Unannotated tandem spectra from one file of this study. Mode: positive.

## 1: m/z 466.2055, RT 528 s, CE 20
363.1670: 100, 234.1242: 81,
381.1776: 34, 290.1020: 14,
272.0924: 10, 466.2012: 8,
290.1383: 7, 319.1518: 6,
216.1140: 4, 319.0062: 4,
260.1019: 4, 283.0251: 4,
400.1750: 4, 137.0476: 3,
77.0732: 3, 315.7592: 3,
198.1773: 3, 300.7809: 3

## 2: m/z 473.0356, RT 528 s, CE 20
353.0375: 100, 335.0270: 90,
296.0233: 42, 262.9903: 32,
371.0481: 18, 244.9799: 13,
178.2273: 9, 295.0243: 8,
375.9787: 8, 285.0643: 6,
410.9573: 5, 297.0198: 5,
53.0257: 5, 285.2163: 5,
444.1704: 5, 193.8257: 5,
256.7794: 5, 183.1737: 5

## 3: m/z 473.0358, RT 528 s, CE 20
335.0264: 100, 353.0373: 100,
296.0225: 80, 262.9905: 19,
295.0250: 19, 371.0477: 18,
244.9796: 10, 281.0005: 9,
148.1336: 8, 297.0199: 7,
310.9147: 6, 192.9464: 6,
333.8232: 6, 450.0223: 6,
362.9961: 6, 338.8058: 6,
414.1534: 6, 270.1902: 6

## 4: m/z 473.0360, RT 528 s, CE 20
335.0258: 100, 353.0364: 100,
296.0218: 59, 262.9897: 29,
371.0474: 28, 295.0234: 14,
244.9787: 11, 411.1199: 9,
393.0495: 9, 247.1047: 8,
281.0013: 7, 375.9781: 7,
303.0844: 7, 284.9894: 7,
262.0051: 7, 352.0878: 7,
410.9513: 6, 178.2296: 5

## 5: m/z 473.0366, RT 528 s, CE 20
353.0368: 100, 335.0263: 95,
296.0221: 41, 371.0476: 23,
262.9894: 19, 244.9794: 16,
295.0237: 10, 177.0545: 7,
375.9798: 6, 262.0060: 5,
281.0009: 5, 178.0580: 4,
353.8308: 4, 215.1125: 3,
261.1310: 3, 470.7083: 3,
451.0464: 3, 427.0384: 3

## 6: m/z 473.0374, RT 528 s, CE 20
353.0371: 100, 296.0222: 86,
335.0266: 85, 371.0485: 21,
262.9907: 21, 295.0245: 10,
281.0005: 9, 375.9786: 8,
297.0231: 7, 310.9149: 7,
410.9565: 6, 304.1761: 6,
349.0259: 6, 54.9698: 6,
444.4055: 6, 75.9642: 6,
179.1679: 6, 179.9929: 5

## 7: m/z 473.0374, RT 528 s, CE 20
353.0373: 100, 335.0264: 77,
296.0225: 69, 371.0483: 21,
295.0251: 17, 450.0220: 13,
432.9948: 13, 375.9799: 11,
262.9907: 11, 178.2279: 9,
414.9844: 9, 301.1422: 8,
462.1949: 7, 348.1400: 7,
381.8055: 6, 342.4155: 6,
245.8901: 6, 437.3376: 5

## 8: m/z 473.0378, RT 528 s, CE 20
353.0376: 100, 335.0267: 73,
296.0227: 42, 262.9905: 21,
371.0490: 19, 295.0248: 10,
244.9801: 8, 281.0019: 7,
450.0216: 6, 340.9620: 5,
149.0002: 5, 371.2017: 4,
154.8429: 4, 236.8755: 4,
198.9292: 4, 225.8689: 4,
443.0712: 4, 168.2168: 3

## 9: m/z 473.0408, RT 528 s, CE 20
353.0371: 100, 335.0266: 89,
296.0226: 44, 371.0479: 26,
262.9898: 23, 295.0253: 9,
244.9798: 8, 178.2255: 7,
262.0056: 6, 170.1074: 5,
434.3371: 5, 463.6974: 4,
182.1352: 4, 328.9264: 4,
64.0086: 4, 300.7072: 4,
271.9270: 4, 383.7981: 4

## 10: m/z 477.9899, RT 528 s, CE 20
454.9764: 100, 472.9867: 54,
375.0197: 39, 436.9650: 38,
357.0091: 17, 266.9616: 17,
393.0300: 12, 284.9722: 6,
177.0555: 6, 455.0126: 5,
290.0193: 4, 308.0444: 4,
302.1015: 4, 93.8612: 4,
387.8380: 3, 400.3999: 3,
106.9278: 3, 209.2104: 3

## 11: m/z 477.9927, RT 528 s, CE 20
454.9758: 100, 472.9862: 57,
436.9655: 42, 375.0188: 39,
357.0077: 20, 266.9616: 17,
393.0299: 14, 290.0197: 12,
308.0446: 9, 418.0665: 8,
178.2250: 7, 177.0543: 6,
284.9723: 5, 391.0148: 5,
373.0037: 5, 232.9859: 5,
302.1034: 4, 460.1704: 4

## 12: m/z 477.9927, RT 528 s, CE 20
454.9761: 100, 472.9870: 58,
375.0204: 33, 436.9657: 32,
266.9625: 19, 418.0686: 18,
357.0091: 17, 178.2257: 12,
393.0306: 9, 284.9714: 6,
391.0140: 5, 248.9516: 5,
390.7064: 5, 290.0191: 5,
202.0113: 5, 315.9941: 5,
322.0909: 5, 390.7845: 5

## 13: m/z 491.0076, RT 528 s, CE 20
273.0422: 100, 352.9991: 49,
321.0761: 40, 259.0756: 24,
223.0377: 23, 304.0165: 20,
411.1223: 18, 286.0067: 15,
178.2267: 13, 277.0860: 10,
206.0119: 7, 182.0110: 7,
303.0659: 6, 322.0273: 6,
370.0265: 6, 259.0572: 6,
305.0123: 6, 339.0869: 5

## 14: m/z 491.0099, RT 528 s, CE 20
273.0423: 100, 321.0751: 80,
352.9995: 49, 411.1202: 48,
259.0755: 33, 304.0168: 29,
223.0378: 21, 286.0056: 15,
303.0654: 14, 182.0113: 12,
339.0865: 12, 322.0271: 12,
411.0905: 8, 370.0240: 7,
482.9965: 6, 455.2163: 6,
429.1316: 6, 64.9596: 6

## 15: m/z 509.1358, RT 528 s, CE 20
509.1374: 100, 321.1228: 55,
277.0482: 12, 321.0371: 6,
303.9747: 3, 321.1024: 3,
332.8466: 3, 278.0477: 3,
163.9834: 3, 476.8782: 3,
124.0386: 3, 307.7608: 2,
413.9585: 2

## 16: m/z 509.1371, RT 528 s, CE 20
509.1376: 100, 321.1229: 58,
277.0470: 4, 321.0376: 4,
339.0473: 2, 426.9951: 2,
303.0309: 2, 178.8610: 2,
133.8651: 2, 209.8799: 2,
322.0359: 2, 443.5210: 2,
255.8967: 2, 135.0514: 2

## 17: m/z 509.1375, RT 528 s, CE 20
509.1374: 100, 321.1227: 57,
277.0484: 6, 321.0366: 6,
333.0927: 3, 72.0696: 2,
321.1445: 2, 401.1212: 2,
341.1038: 2, 153.0960: 2,
126.8997: 2, 370.9308: 2,
484.8794: 2, 433.3729: 2,
121.0988: 2

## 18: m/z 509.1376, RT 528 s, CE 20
509.1372: 100, 321.1224: 56,
277.0475: 8, 321.0376: 7,
424.9648: 3, 135.0145: 3,
236.0762: 3, 339.0446: 3,
381.4487: 3, 434.3763: 3,
223.1987: 3, 328.2786: 2,
266.7624: 2

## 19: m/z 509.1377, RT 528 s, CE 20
509.1376: 100, 321.1227: 54,
321.0362: 10, 277.0470: 8,
322.0348: 5, 339.0476: 2,
406.9578: 2, 319.0352: 2,
164.8544: 2, 238.0181: 2,
491.7674: 2, 187.8644: 2,
291.7214: 2, 69.8830: 2,
417.5142: 2, 321.9880: 2

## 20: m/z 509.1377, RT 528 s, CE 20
509.1371: 100, 321.1226: 54,
277.0485: 3, 358.0997: 3,
317.7143: 2, 360.7692: 2,
345.9370: 2, 354.0006: 2,
376.4013: 2

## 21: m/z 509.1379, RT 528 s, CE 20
509.1371: 100, 321.1227: 60,
321.0371: 11, 277.0470: 10,
322.0342: 5, 232.9861: 3,
279.9920: 3, 148.0510: 3,
166.8155: 3, 321.9867: 3,
339.0466: 2, 274.9300: 2,
207.8195: 2, 222.7779: 2,
267.0970: 2, 98.8816: 2

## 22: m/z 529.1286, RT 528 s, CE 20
469.0956: 100, 299.0916: 69,
256.0619: 36, 487.1058: 33,
341.0910: 15, 281.0807: 14,
287.1000: 13, 265.1159: 12,
341.0183: 9, 317.1024: 8,
255.1018: 7, 488.0660: 7,
449.0763: 7, 341.1129: 7,
300.0525: 7, 358.9307: 5,
469.1343: 5, 379.0486: 4

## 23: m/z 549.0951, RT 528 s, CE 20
361.0807: 100, 391.0736: 44,
373.0630: 40, 379.0911: 14,
549.0945: 9, 301.0591: 9,
245.0696: 8, 203.0591: 6,
232.9856: 5, 197.1107: 3,
86.8895: 3

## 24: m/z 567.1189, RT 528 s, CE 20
567.1191: 100, 232.9856: 8,
379.0534: 8, 320.0346: 4,
414.1276: 4, 480.0856: 2,
487.0493: 2, 178.2284: 2,
522.0970: 1, 498.7561: 1,
317.1699: 1, 200.1918: 1,
418.2747: 1, 69.0922: 1,
509.2259: 1, 490.1189: 1,
79.9863: 1, 256.7491: 1

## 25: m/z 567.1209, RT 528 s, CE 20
567.1201: 100, 379.0544: 9,
232.9858: 8, 320.0349: 4,
414.1293: 4, 311.0788: 3,
310.1939: 2, 186.7903: 2,
439.7119: 2, 336.1798: 2,
522.0997: 2, 526.3407: 2,
474.0655: 2, 451.2406: 2,
233.8039: 2, 190.2062: 2,
108.0182: 2, 58.0067: 2

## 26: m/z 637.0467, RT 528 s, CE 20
450.0202: 100, 353.0363: 51,
335.0260: 48, 468.0302: 35,
432.0105: 31, 232.9857: 23,
432.9933: 17, 436.0181: 11,
449.0135: 10, 414.9822: 9,
358.9314: 7, 427.1586: 7,
371.0477: 7, 304.9566: 7,
153.1245: 6, 451.0053: 6,
558.1647: 6, 285.3484: 6

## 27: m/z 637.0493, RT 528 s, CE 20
450.0202: 100, 232.9857: 63,
353.0367: 42, 335.0269: 37,
468.0320: 34, 432.0099: 24,
432.9949: 22, 427.1935: 19,
371.0472: 11, 436.0178: 11,
178.2269: 10, 414.9832: 9,
262.9893: 9, 116.1383: 7,
260.0002: 6, 436.5038: 6,
238.1783: 6, 130.0388: 6

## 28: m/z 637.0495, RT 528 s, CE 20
450.0205: 100, 353.0368: 39,
335.0260: 36, 468.0303: 34,
432.0104: 30, 232.9855: 25,
432.9939: 16, 414.9833: 10,
436.0182: 9, 370.0630: 6,
371.0477: 6, 611.7700: 6,
114.8389: 6, 289.3461: 6,
449.4376: 6, 163.7987: 6,
267.9542: 5, 253.0499: 5

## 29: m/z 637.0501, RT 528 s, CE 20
450.0199: 100, 335.0258: 54,
353.0365: 52, 468.0296: 34,
232.9854: 24, 432.0091: 23,
432.9935: 23, 371.0483: 12,
414.9824: 9, 404.0214: 9,
376.9414: 8, 451.0051: 7,
349.3391: 7, 430.7333: 6,
589.7783: 6, 381.0421: 6,
499.7078: 6, 472.9978: 6

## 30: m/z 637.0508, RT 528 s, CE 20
450.0204: 100, 232.9853: 53,
335.0262: 52, 353.0359: 46,
468.0308: 34, 432.0084: 29,
432.9939: 20, 436.0170: 15,
414.9823: 12, 427.1941: 11,
130.0389: 8, 263.8772: 8,
234.8201: 7, 348.1598: 7,
97.0614: 7, 512.8167: 6,
238.2838: 6, 59.9366: 6

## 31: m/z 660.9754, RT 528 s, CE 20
296.0221: 100, 473.9471: 34,
375.9791: 18, 232.9855: 17,
393.0050: 16, 295.0244: 15,
491.9554: 15, 455.9365: 11,
386.1240: 9, 211.0037: 9,
501.1608: 6, 131.0467: 6,
178.2279: 5, 393.9897: 5,
472.9635: 5, 519.0152: 5,
501.0035: 5, 374.9804: 5

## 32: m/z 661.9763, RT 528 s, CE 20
297.0195: 100, 376.9767: 47,
295.0238: 30, 474.9484: 24,
232.9858: 23, 296.0225: 22,
211.0037: 17, 374.9813: 15,
131.0467: 15, 394.0059: 14,
492.9570: 10, 473.9503: 7,
392.0085: 7, 394.9882: 6,
483.3033: 6, 76.9571: 6,
375.9791: 6, 314.7323: 6

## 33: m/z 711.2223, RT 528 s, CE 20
523.2075: 100, 479.2163: 18,
541.0255: 15, 435.2278: 14,
232.9855: 14, 299.0909: 13,
322.1436: 13, 469.0948: 12,
443.0583: 11, 559.0357: 10,
523.0153: 6, 237.0922: 5,
133.8470: 5, 98.0148: 4,
418.2009: 4, 97.8950: 4,
390.6646: 4, 201.9872: 4

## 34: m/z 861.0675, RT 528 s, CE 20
279.9925: 100, 371.0234: 55,
468.9905: 54, 468.0076: 51,
232.9855: 44, 278.9941: 22,
353.9982: 17, 450.9813: 13,
487.0025: 9, 262.9657: 8,
199.0379: 8, 315.9226: 7,
661.6763: 6, 760.0461: 6,
373.6706: 6, 574.7006: 6,
142.0619: 6, 86.0362: 6

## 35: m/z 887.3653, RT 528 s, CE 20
596.2698: 100, 258.1853: 57,
232.9857: 13, 178.2262: 5,
274.0919: 5

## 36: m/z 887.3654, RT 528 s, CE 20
596.2703: 100, 258.1854: 42,
232.9855: 17, 178.2246: 7,
274.0920: 4, 818.7007: 3,
817.3578: 3

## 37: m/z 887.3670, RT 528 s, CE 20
596.2711: 100, 258.1856: 52,
232.9864: 21, 534.1082: 7,
524.5795: 7, 77.0812: 7,
757.6451: 6, 248.9592: 6,
635.4628: 6, 356.0446: 6,
865.0568: 6, 96.9144: 6,
488.1253: 6, 232.7911: 6,
473.0214: 4, 178.2143: 3

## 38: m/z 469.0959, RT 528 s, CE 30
255.1019: 100, 237.0913: 88,
299.0918: 15, 273.1126: 12,
238.0754: 7, 203.0342: 5,
281.0812: 5, 373.0382: 4,
256.0859: 4, 116.0021: 4

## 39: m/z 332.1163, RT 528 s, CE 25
226.1148: 100, 85.0271: 87,
248.9000: 86, 332.1151: 66,
184.0283: 56, 266.9107: 50,
300.1803: 48, 308.8995: 45,
225.1116: 44, 60.0793: 42,
152.0776: 41, 151.0743: 40,
272.1210: 36, 156.1008: 29,
109.0999: 28, 262.9268: 26,
308.8690: 24, 168.0643: 23

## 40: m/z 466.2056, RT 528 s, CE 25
363.1672: 100, 234.1243: 95,
290.1022: 26, 319.0066: 23,
272.0920: 22, 283.0244: 21,
290.1396: 13, 216.1138: 10,
381.1780: 10, 319.1522: 7,
366.0461: 6, 448.0486: 6,
301.0340: 6, 221.0814: 6,
250.2496: 6, 314.9097: 5,
229.2429: 5, 448.0098: 5

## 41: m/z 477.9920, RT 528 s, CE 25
375.0189: 100, 266.9612: 86,
454.9758: 51, 357.0082: 47,
393.0290: 28, 436.9667: 27,
284.9716: 27, 248.9501: 22,
472.9860: 20, 302.1374: 16,
373.0037: 7, 302.0525: 7,
302.1017: 6, 356.9857: 5,
402.1831: 5, 209.8358: 5,
103.0291: 4, 135.1804: 4

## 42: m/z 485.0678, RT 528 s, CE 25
253.0633: 100, 271.0738: 67,
212.0369: 8, 297.0530: 4,
307.1402: 3

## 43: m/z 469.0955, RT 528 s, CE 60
116.0020: 100, 134.0125: 89,
196.0644: 44, 214.0753: 37,
97.9915: 32, 56.9649: 28,
299.0915: 16, 158.0125: 14,
281.0807: 12, 160.0281: 12,
140.0016: 11, 181.0169: 9,
152.0228: 9, 170.0484: 8,
178.2261: 8, 188.0597: 7,
184.9906: 7, 142.0177: 7

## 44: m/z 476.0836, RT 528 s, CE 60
218.0424: 100, 192.0633: 31,
220.0581: 28, 208.0579: 17,
282.0410: 7, 203.0554: 6,
190.0476: 5, 178.2274: 5,
170.0405: 4, 138.0550: 3

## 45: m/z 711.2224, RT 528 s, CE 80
56.9650: 100, 116.0020: 88,
134.0127: 77, 160.0283: 55,
142.0177: 47, 97.9916: 41,
170.0491: 26, 196.0647: 25,
214.0752: 17, 188.0593: 12,
158.0125: 8, 164.9157: 7,
254.9626: 6, 178.0386: 6,
152.0230: 5, 124.0071: 5,
128.0018: 5, 146.0124: 5

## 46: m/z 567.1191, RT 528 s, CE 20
567.1192: 100, 232.9857: 7,
379.0545: 5, 320.0349: 5,
414.1270: 4, 480.0874: 2,
487.0476: 1, 311.0793: 1,
178.2264: 1

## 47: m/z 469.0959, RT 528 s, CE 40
237.0914: 100, 255.1020: 63,
116.0022: 33, 134.0127: 28,
196.0648: 21, 238.0754: 17,
214.0754: 15, 97.9916: 15,
203.0343: 10, 256.0860: 10,
253.0863: 6, 273.1126: 5

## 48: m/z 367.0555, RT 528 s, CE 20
367.0535: 100, 321.1220: 20,
309.0480: 13, 221.0319: 4,
265.0581: 3, 323.0631: 3,
191.0315: 3, 199.0213: 2,
251.0231: 2, 191.0675: 1,
265.0219: 1, 227.0227: 1,
279.0180: 1, 291.0372: 1,
178.9870: 1, 310.0466: 1,
191.1182: 1, 269.0330: 1

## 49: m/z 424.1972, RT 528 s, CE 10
424.1968: 100, 114.0659: 1

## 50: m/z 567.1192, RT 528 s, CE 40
313.1160: 100, 414.1277: 63,
270.0739: 47, 232.9854: 36,
267.0410: 30, 320.0349: 30,
480.0881: 22, 153.0284: 17,
423.0641: 15, 275.0131: 14,
215.0552: 13, 223.0691: 12,
510.0984: 11, 242.0786: 11,
339.0948: 10, 567.1188: 9,
288.0851: 8, 357.1060: 8

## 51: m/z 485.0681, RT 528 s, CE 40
212.0368: 100, 253.0634: 62,
271.0739: 48, 186.0213: 43,
157.9899: 8, 168.0107: 8,
178.2264: 7, 229.0633: 7,
299.0434: 6, 194.0263: 6,
130.0499: 6, 309.1452: 5,
307.1402: 5, 142.0312: 4,
315.0642: 3

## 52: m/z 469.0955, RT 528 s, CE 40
237.0911: 100, 299.0914: 82,
255.1016: 67, 281.0808: 63,
116.0019: 31, 271.0969: 27,
134.0125: 25, 238.0750: 20,
196.0643: 17, 253.0859: 14,
97.9914: 14, 214.0749: 13,
317.1016: 12, 203.0335: 11,
256.0854: 7, 70.0652: 7,
184.0065: 6, 199.0277: 5

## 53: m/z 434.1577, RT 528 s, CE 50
184.0521: 100, 185.0555: 6,
167.0255: 6, 132.0566: 4

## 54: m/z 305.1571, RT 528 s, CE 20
305.1573: 100

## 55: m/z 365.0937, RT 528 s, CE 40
238.0554: 100, 122.0966: 51,
220.0448: 47, 279.0820: 17,
181.9928: 17, 261.0713: 12,
183.0243: 7, 259.0557: 6,
233.1283: 4, 84.0806: 4,
181.0091: 4, 69.0699: 4,
189.1023: 4, 305.0622: 3,
235.0561: 3

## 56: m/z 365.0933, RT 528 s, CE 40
238.0553: 100, 122.0966: 56,
220.0448: 42, 279.0817: 23,
181.9927: 17, 261.0716: 13,
183.0243: 6, 181.0087: 5,
157.9925: 4, 259.0553: 4,
142.0173: 3, 84.0806: 3,
305.0608: 3, 69.0699: 3

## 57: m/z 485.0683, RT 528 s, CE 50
212.0369: 100, 186.0213: 62,
253.0632: 18, 168.0107: 17,
157.9901: 16, 142.0314: 13,
194.0261: 13, 89.9639: 12,
271.0738: 11, 140.0155: 7,
131.9740: 7, 178.2277: 7,
184.0053: 7, 229.0634: 7,
87.9844: 6, 317.0535: 5,
160.0054: 5, 299.0437: 5

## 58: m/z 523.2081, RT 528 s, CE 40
255.1018: 100, 237.0913: 94,
227.0704: 12, 273.1124: 11,
170.0491: 9, 160.0283: 9,
116.0021: 8, 305.1174: 8,
238.0752: 8, 134.0126: 7,
322.1440: 7, 142.0177: 7,
209.0599: 5, 196.0646: 5,
188.0596: 5, 323.1285: 5,
256.0859: 4, 214.0754: 4

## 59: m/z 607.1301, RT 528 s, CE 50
255.0652: 100, 70.0650: 4,
85.0283: 3

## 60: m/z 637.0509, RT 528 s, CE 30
335.0263: 100, 353.0370: 96,
262.9899: 39, 244.9795: 23,
371.0479: 22, 232.9862: 12,
281.0002: 10, 358.9311: 9,
335.0999: 9, 227.0671: 9,
284.0883: 7, 353.1101: 7,
335.0493: 7, 465.4991: 6,
121.0290: 6, 267.3132: 6,
427.5242: 5, 97.9569: 5

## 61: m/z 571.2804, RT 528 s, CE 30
286.1438: 100

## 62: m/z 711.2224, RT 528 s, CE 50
237.0912: 100, 255.1017: 77,
116.0021: 36, 134.0126: 29,
160.0283: 29, 170.0489: 27,
196.0647: 23, 142.0177: 22,
238.0752: 17, 97.9915: 16,
214.0752: 16, 188.0597: 15,
227.0704: 11, 256.0857: 10,
203.0342: 7, 209.0598: 5,
273.1123: 4, 253.0859: 4

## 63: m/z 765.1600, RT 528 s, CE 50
218.0412: 100, 236.0396: 73,
121.0273: 48, 294.0605: 46,
312.0710: 45, 249.0711: 44,
143.0093: 42, 299.0389: 31,
338.0501: 30, 254.0503: 26,
210.0602: 20, 275.0512: 16,
217.0449: 15, 293.0609: 13,
192.0494: 11, 310.0557: 11,
298.0547: 10, 70.0640: 10

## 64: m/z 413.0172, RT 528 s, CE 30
165.0550: 100, 278.9953: 27,
297.0062: 16, 290.9951: 12,
333.0075: 7, 255.0544: 6,
178.2278: 6, 236.9852: 6,
321.9778: 5, 315.0168: 5,
351.0180: 4, 306.9910: 4,
309.0070: 4, 137.0238: 3,
208.9535: 3, 369.3362: 3

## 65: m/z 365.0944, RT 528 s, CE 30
279.0819: 100, 238.0554: 55,
122.0966: 51, 261.0714: 42,
220.0451: 30, 305.0609: 22,
181.9927: 12, 323.0717: 10,
233.1286: 5, 225.0454: 5,
211.0194: 5, 287.0499: 4,
269.0371: 4, 249.0424: 4,
330.0173: 4, 183.0242: 4,
286.0266: 4, 275.0445: 4

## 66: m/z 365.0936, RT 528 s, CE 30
279.0818: 100, 122.0966: 51,
238.0556: 43, 261.0713: 32,
220.0447: 18, 305.0613: 17,
181.9928: 12, 178.2276: 7,
233.1285: 6, 293.0556: 6,
183.0245: 6, 154.9641: 5,
280.0849: 5, 189.0524: 5,
189.0909: 5, 199.8987: 5,
258.8366: 5, 323.0746: 4

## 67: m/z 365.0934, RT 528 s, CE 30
279.0818: 100, 238.0554: 49,
122.0966: 46, 261.0713: 40,
220.0448: 23, 305.0611: 17,
181.9928: 11, 323.0711: 9,
307.0474: 8, 189.0526: 8,
227.0136: 6, 259.0555: 5,
225.0460: 5, 275.0449: 4,
114.0661: 4, 189.0215: 4,
287.0500: 4, 189.1024: 3

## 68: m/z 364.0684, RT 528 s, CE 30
189.0371: 100, 364.0684: 12,
187.0412: 10, 221.0303: 8,
198.0185: 5, 239.0410: 5,
217.0374: 4, 319.0011: 4,
322.0576: 4, 152.0305: 4,
300.9905: 4

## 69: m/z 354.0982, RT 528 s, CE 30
213.0877: 100, 178.0488: 17,
214.0911: 6, 98.0949: 6,
293.0449: 6, 194.0788: 4,
173.0950: 4, 179.0329: 3

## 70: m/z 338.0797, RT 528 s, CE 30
212.0370: 100, 253.0636: 56,
186.0213: 43, 271.0742: 35,
168.0110: 11, 297.0536: 10,
157.9900: 9, 70.0653: 9,
229.0632: 7, 178.2273: 7,
194.0264: 7, 142.0315: 5,
207.0654: 5, 208.0689: 4,
251.0480: 4, 89.9638: 4,
114.0664: 4, 100.0760: 4

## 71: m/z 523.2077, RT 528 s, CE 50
237.0907: 100, 255.1013: 88,
116.0015: 64, 160.0278: 57,
170.0485: 51, 134.0121: 48,
142.0172: 47, 196.0642: 36,
188.0591: 31, 97.9910: 29,
214.0747: 26, 238.0748: 19,
227.0700: 15, 256.0854: 12,
56.9644: 11, 209.0593: 7,
273.1118: 6, 178.0384: 6

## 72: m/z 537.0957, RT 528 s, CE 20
349.0810: 100

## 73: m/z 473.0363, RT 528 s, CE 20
353.0368: 100, 335.0263: 91,
296.0221: 54, 371.0475: 22,
262.9897: 22, 295.0242: 11,
244.9792: 10, 281.0001: 5,
375.9795: 5, 262.0059: 5

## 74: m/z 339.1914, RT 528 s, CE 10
339.1914: 100, 280.1177: 1

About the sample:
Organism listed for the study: Homo sapiens
Title: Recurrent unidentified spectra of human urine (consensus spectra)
